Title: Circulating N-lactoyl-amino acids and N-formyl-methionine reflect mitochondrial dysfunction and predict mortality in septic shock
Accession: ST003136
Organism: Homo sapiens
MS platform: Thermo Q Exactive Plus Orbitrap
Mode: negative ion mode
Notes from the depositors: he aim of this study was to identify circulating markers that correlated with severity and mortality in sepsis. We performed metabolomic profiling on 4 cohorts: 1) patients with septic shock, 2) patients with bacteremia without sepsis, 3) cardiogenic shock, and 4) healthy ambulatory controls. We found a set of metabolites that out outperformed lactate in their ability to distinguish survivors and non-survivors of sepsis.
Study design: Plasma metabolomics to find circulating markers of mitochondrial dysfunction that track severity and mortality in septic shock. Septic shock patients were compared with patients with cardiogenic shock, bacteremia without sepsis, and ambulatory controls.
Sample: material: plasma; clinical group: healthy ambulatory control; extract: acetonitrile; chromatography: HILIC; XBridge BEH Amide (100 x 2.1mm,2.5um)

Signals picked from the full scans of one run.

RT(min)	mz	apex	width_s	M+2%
2.65	425.069	2.0e6	20	4
2.67	87.009	3.9e7	12	1
2.67	90.019	2.3e7	14	-
2.67	197.068	4.2e6	12	-
2.69	213.017	1.1e6	11	-
2.77	85.005	1.2e6	6	-
2.83	87.009	2.2e7	12	-
2.87	117.056	5.6e7	24	1
2.87	152.023	1.4e6	5	-
2.96	330.085	2.2e6	18	-
2.98	151.026	1.7e8	14	-
2.98	303.060	2.4e7	14	1
2.98	152.023	2.5e6	11	-
2.98	83.025	9.4e5	18	-
3.00	325.042	2.1e6	11	-
3.00	267.074	1.8e6	12	-
3.02	214.022	1.1e6	17	-
3.10	141.017	3.4e6	85	-
3.12	85.005	1.1e6	5	-
3.18	186.056	1.6e6	12	-
3.20	135.031	1.5e7	8	-
3.20	187.003	3.7e6	8	32
3.20	191.020	3.1e6	19	-
3.20	129.019	2.6e6	9	-
3.20	171.008	1.9e6	7	35
3.20	111.020	1.4e6	5	-
3.20	288.922	1.1e6	7	32
3.20	286.925	1.1e6	7	-
3.20	150.887	1.0e6	9	-
3.20	152.884	1.0e6	9	-
3.20	188.035	1.0e6	7	-
3.22	279.039	7.6e7	8	32
3.24	178.051	7.6e7	9	-
3.24	243.063	9.2e6	9	17
3.24	134.895	2.4e6	16	-
3.24	214.028	2.3e6	8	35
3.24	134.061	2.2e6	9	-
3.24	177.023	1.8e6	12	5
3.24	238.049	1.3e6	8	29
3.26	112.052	2.7e7	9	-
